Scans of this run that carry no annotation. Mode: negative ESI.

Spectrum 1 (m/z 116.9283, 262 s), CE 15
moz = [76.0449,99.9247,101.9237,101.9274];
RelativeIntensity = [23,100,37,15];

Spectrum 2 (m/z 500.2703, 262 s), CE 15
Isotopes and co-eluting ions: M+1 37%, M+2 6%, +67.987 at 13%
moz = [106.9808,124.0055,174.8818,184.8753,237.8580,274.9052,282.8150,286.8431,296.8312,298.9063,303.2299,321.8407,322.8037,357.2437,363.2318,363.7780,370.7933,384.3326,386.7708,389.8876,398.2440,401.0188,416.2785,416.9031,441.8143,485.9167,491.8659,500.2699];
RelativeIntensity = [1,1,1,2,1,1,1,2,1,1,3,1,1,1,1,2,1,1,2,1,1,1,1,2,1,1,1,100];

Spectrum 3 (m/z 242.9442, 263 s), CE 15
moz = [78.9585,86.9756,130.9670,147.8932,150.9524,174.9568,226.8660,228.9521];
RelativeIntensity = [66,100,79,28,55,79,88,34];

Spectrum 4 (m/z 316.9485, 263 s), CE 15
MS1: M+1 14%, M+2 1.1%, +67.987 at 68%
moz = [93.0474,112.9876,134.0627,136.8935,162.0546,162.9270,208.8650,208.8699,227.8847,228.8921,229.8954,252.9769,271.2314,272.8882,291.0393];
RelativeIntensity = [47,54,26,62,80,39,66,100,39,97,91,54,26,23,28];

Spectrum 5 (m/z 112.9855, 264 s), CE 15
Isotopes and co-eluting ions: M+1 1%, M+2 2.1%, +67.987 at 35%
moz = [52.3535,53.8103,58.0834,59.0623,60.6599,61.7704,62.2686,65.3795,75.2173,79.1592,95.6144,102.2689,103.5753,111.2701];
RelativeIntensity = [20,41,91,24,19,21,36,100,48,27,57,24,27,36];

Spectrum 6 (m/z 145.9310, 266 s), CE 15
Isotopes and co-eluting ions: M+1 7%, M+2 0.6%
moz = [101.9426];
RelativeIntensity = [100];

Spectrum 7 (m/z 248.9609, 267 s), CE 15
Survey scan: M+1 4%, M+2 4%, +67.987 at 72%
moz = [82.0395,106.0652,116.9273,134.0627,135.9139,147.8922,162.0520,162.0567,176.0097,202.1502];
RelativeIntensity = [30,18,18,33,14,17,41,100,30,15];

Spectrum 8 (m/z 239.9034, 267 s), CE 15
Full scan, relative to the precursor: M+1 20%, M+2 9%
moz = [130.9646,132.9015,132.9074,134.9210,148.8999,150.9147,152.8736,160.8931,162.8909,164.8954,166.9157,174.9548,183.9747,202.0463,203.8256,221.8588,221.8658,222.8614,224.8621,225.1275];
RelativeIntensity = [30,42,83,22,57,70,52,78,60,22,28,27,64,22,34,31,28,21,100,22];

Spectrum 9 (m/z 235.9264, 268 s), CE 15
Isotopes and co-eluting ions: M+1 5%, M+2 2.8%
moz = [101.9416,102.9492,146.9375,147.9115,159.8937,160.0014,164.9303,171.0850];
RelativeIntensity = [39,100,28,17,49,27,44,36];

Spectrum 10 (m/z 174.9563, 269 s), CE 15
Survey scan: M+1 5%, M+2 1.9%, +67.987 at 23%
moz = [74.9774,82.8817,82.9842,86.9762,92.0546,99.9246,105.9710,107.9488,108.9461,118.9650,131.8499,134.9871,138.1577,152.1619];
RelativeIntensity = [32,63,72,100,50,35,59,50,37,67,48,67,33,70];

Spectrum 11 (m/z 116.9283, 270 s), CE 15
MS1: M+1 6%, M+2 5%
moz = [66.0415,99.9265,100.0054,116.9288];
RelativeIntensity = [11,100,13,66];

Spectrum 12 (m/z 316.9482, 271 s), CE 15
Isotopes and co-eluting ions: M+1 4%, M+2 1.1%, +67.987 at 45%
moz = [69.0595,84.9906,90.9485,107.0480,153.1259,156.8663,184.9020,189.1041,208.8645,209.8728,210.8860,226.8753,226.8968,227.0120,228.8953,244.9510,273.8705,274.8835,282.7993,283.8423,284.8459];
RelativeIntensity = [45,44,40,38,38,43,51,49,34,47,43,100,36,32,34,40,38,64,30,55,32];

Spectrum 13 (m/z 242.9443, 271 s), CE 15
moz = [107.0495,118.9650,130.9644,130.9680,132.0338,152.8978,174.9530,179.0307,203.1037,207.8603,208.8827,209.8622,212.0607,222.8728,224.8643];
RelativeIntensity = [26,57,100,34,31,50,39,48,46,40,36,26,39,40,36];

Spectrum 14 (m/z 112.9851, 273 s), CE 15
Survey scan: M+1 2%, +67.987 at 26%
moz = [56.9911,65.0582,66.0299,99.9267,103.0540];
RelativeIntensity = [83,53,47,96,100];

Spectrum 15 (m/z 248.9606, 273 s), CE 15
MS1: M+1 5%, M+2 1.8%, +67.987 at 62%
moz = [91.0298,112.9851,116.9254,134.0612,135.9139,168.8661];
RelativeIntensity = [46,64,100,72,81,50];

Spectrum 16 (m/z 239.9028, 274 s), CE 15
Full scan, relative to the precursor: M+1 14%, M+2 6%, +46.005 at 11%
moz = [86.9757,102.9711,126.9528,130.9661,132.9050,134.9051,146.9644,148.9017,149.9067,150.9123,150.9179,152.9140,154.9467,157.0918,164.8943,205.8260,207.8619,221.8566,221.8616,222.8573];
RelativeIntensity = [47,69,24,55,52,22,22,23,81,21,100,31,20,32,54,36,83,32,16,54];

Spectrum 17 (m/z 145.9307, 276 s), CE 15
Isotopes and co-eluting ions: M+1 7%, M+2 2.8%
moz = [92.0257,102.7767];
RelativeIntensity = [32,100];

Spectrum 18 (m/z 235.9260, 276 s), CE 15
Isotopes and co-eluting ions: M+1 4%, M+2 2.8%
moz = [101.9396,102.9479,116.9281,147.9013,151.9212,151.9258,158.8926,174.8952,189.0226,216.8581,219.8559,221.8592];
RelativeIntensity = [48,100,33,26,81,19,48,41,34,31,28,48];

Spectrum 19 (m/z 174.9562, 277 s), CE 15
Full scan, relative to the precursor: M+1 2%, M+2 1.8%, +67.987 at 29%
moz = [86.9774,102.9736,130.9642,155.1433];
RelativeIntensity = [100,35,40,37];

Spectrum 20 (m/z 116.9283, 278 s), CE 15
moz = [50.9335,99.9250,101.0707,116.9284];
RelativeIntensity = [13,95,23,100];

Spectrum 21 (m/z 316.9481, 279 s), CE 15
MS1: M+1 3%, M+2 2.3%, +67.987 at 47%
moz = [68.9258,112.9862,114.9297,116.9301,138.9276,154.9918,190.0866,208.8649,227.1194,227.8884,229.8820,229.8895,241.0823,282.7900];
RelativeIntensity = [11,100,11,33,11,24,11,14,16,12,20,17,11,21];

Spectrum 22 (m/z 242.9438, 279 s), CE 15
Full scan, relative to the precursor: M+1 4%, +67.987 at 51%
moz = [86.9770,88.9809,102.9693,118.9662,130.9633,146.9607,174.9530,178.9468,187.0056,207.8243,208.8543,225.1171,225.8695,227.8284];
RelativeIntensity = [88,40,31,48,46,52,69,35,50,31,52,67,100,46];

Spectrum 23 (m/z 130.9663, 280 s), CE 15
moz = [90.9985];
RelativeIntensity = [100];

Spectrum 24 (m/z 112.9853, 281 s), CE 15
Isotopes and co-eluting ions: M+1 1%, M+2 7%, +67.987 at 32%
moz = [76.9030,91.0693,94.8953,95.0404,99.9269,109.9066];
RelativeIntensity = [33,68,82,100,58,47];

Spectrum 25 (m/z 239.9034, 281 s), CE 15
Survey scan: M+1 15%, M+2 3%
moz = [80.9625,86.9750,130.9669,131.9000,132.9054,146.9632,150.9148,151.9116,157.0507,161.8948,162.8941,174.9544,207.8615,222.8631];
RelativeIntensity = [71,50,95,98,100,52,64,36,69,36,50,38,45,74];

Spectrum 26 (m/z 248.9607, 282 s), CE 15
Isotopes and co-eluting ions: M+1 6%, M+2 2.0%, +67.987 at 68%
moz = [50.9639,67.2859,116.9278,141.9234];
RelativeIntensity = [71,53,51,100];

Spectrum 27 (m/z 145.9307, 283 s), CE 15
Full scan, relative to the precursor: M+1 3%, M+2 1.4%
moz = [101.9407];
RelativeIntensity = [100];

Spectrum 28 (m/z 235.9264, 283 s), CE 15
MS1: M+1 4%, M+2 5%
moz = [101.9407,102.9506,116.9295,116.9604,144.8954,145.9130,145.9316,146.9355,149.9086,150.9011,161.8916,161.9041,219.8550];
RelativeIntensity = [100,29,63,29,68,37,59,75,34,39,31,53,27];

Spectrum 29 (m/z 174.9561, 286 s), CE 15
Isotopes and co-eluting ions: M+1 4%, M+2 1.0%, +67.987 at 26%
moz = [62.9602,67.0306,83.0384,118.9663,130.9682,134.8356,146.9604,158.9135];
RelativeIntensity = [70,91,100,45,48,55,58,73];

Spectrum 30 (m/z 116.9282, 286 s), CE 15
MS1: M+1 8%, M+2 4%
moz = [79.9326,99.9252,116.9289];
RelativeIntensity = [18,100,18];

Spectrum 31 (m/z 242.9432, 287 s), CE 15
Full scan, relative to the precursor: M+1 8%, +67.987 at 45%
moz = [86.9770,102.9703,130.9669,131.8956,138.9292,146.9579,150.9172,153.0291,172.8857,183.1402,207.8568,208.8588,208.8699,224.8646,225.8690,226.8795];
RelativeIntensity = [31,90,100,23,28,28,75,20,51,19,37,19,40,19,22,19];

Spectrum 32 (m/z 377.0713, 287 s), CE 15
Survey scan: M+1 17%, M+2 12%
moz = [86.9751,102.9716,121.0676,129.9728,130.9667,134.9080,146.9628,150.9161,174.9557,176.9276,195.9009,196.9126,243.1756,249.8163,249.8301,253.1220,253.1305,254.1297,286.8425,293.8178,297.1158,298.1128,298.1203,299.6712,311.1748,316.7610,342.1568,377.0712];
RelativeIntensity = [23,24,7,7,58,15,5,14,22,10,5,6,7,6,8,21,14,8,18,8,100,24,8,8,12,7,7,42];

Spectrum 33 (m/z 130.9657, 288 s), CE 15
moz = [54.7995];
RelativeIntensity = [100];

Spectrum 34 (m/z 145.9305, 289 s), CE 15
moz = [78.0644,112.9852,114.9292,116.0357,118.0415];
RelativeIntensity = [39,100,32,29,68];

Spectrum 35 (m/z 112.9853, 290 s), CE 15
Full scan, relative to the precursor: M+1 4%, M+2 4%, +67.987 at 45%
moz = [99.9275];
RelativeIntensity = [100];

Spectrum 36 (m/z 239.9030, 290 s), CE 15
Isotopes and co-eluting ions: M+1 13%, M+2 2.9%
moz = [76.9686,86.9758,102.9696,130.9632,132.9078,148.9006,149.9072,150.9162,153.0914,161.8906,171.1023,192.8483,207.8569,222.8628];
RelativeIntensity = [31,28,47,45,23,27,48,100,23,23,53,41,41,36];

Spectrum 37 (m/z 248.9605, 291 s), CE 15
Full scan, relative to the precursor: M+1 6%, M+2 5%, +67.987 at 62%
moz = [116.9283,132.9295,148.0373,154.0079,203.1061];
RelativeIntensity = [50,100,38,46,65];

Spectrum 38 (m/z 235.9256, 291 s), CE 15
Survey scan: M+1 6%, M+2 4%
moz = [101.9374,102.9429,102.9474,131.8961,145.9129,171.8752,208.0732,216.8572,221.8600];
RelativeIntensity = [25,41,30,36,42,32,55,98,100];

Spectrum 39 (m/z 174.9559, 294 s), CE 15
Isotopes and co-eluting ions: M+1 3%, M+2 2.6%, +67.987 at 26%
moz = [86.9754,93.0136,102.9697,130.9637,130.9675,135.0314,158.8269,164.0096];
RelativeIntensity = [100,58,43,23,57,39,29,47];

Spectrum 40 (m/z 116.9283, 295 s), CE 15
moz = [99.9244,101.1374,116.9296];
RelativeIntensity = [100,17,32];

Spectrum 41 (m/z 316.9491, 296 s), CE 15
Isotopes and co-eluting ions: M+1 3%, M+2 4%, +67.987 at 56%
moz = [112.9853,156.8971,159.8880,174.9583,192.8729,195.0645,208.8669,208.8731,209.0944,210.8811,228.8854,234.8339,272.8773];
RelativeIntensity = [34,28,43,96,92,60,100,20,39,88,51,34,41];

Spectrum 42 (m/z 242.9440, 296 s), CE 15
moz = [86.9751,95.9746,116.9277,125.9760,127.0503,146.9606,173.0798,207.8570,208.8641,226.8295];
RelativeIntensity = [78,27,78,36,56,100,29,27,49,31];

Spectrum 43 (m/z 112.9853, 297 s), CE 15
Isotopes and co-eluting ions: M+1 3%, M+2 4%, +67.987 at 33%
moz = [53.9623,61.9337,66.9524,67.0347,73.9244,86.0547,88.1205,99.9228,101.8825];
RelativeIntensity = [100,71,85,85,54,35,44,42,31];

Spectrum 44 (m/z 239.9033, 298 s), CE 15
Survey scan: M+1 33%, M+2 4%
moz = [108.9210,115.0581,130.9682,132.9022,135.8683,138.9262,144.1451,146.9591,148.9011,150.9148,151.9180,162.8960,176.9142,194.9288,221.8382,224.8647,227.9503];
RelativeIntensity = [20,19,27,33,16,15,16,56,100,44,20,20,19,56,15,27,14];

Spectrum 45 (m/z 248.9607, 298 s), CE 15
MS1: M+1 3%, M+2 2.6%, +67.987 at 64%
moz = [72.0558,134.0606,136.9236,156.8835,167.9103,174.8865,176.1159,183.0492,187.8838,206.0510];
RelativeIntensity = [60,67,50,63,53,80,47,50,100,53];

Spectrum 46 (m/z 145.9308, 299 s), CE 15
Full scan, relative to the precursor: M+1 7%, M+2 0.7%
moz = [54.7859,133.0405];
RelativeIntensity = [60,100];

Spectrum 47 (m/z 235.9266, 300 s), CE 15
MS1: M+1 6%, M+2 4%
moz = [69.8883,101.9402,134.0072,135.0317,139.8899,145.9298,150.0548,151.0049,160.8931,161.8936,161.9075,164.9331,209.0735,219.8656,220.8601,221.8617];
RelativeIntensity = [20,100,75,43,20,20,50,45,68,26,21,25,22,26,34,50];

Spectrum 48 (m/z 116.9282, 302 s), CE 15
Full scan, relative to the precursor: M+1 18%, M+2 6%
moz = [99.9226,99.9263];
RelativeIntensity = [51,100];

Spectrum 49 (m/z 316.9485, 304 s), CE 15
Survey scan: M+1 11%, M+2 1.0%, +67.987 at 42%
moz = [112.9862,116.9293,180.9212,181.0487,192.8729,207.8560,209.8697,226.8767,227.8766,227.8860,228.8937,229.8921,230.8909,244.0601,266.8134,287.0331,294.8364];
RelativeIntensity = [59,100,25,31,37,31,31,58,25,27,31,73,44,25,49,25,27];

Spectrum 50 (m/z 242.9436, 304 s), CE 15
moz = [102.9675,116.9280,130.9649,133.9006,134.0599,147.8951,153.9159,156.8930,174.9588,207.8571,208.8670,225.8690,228.1902];
RelativeIntensity = [39,30,100,18,33,38,26,48,30,43,29,27,19];

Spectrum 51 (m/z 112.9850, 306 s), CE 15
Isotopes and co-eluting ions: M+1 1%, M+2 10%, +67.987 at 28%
moz = [66.7773,69.7958,73.8181,75.0542,75.4548,77.5416,78.6960,80.1166,84.1468,85.2896,103.1894];
RelativeIntensity = [73,40,60,37,35,50,37,42,35,60,100];

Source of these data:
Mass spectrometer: Waters SYNAPT G2-S
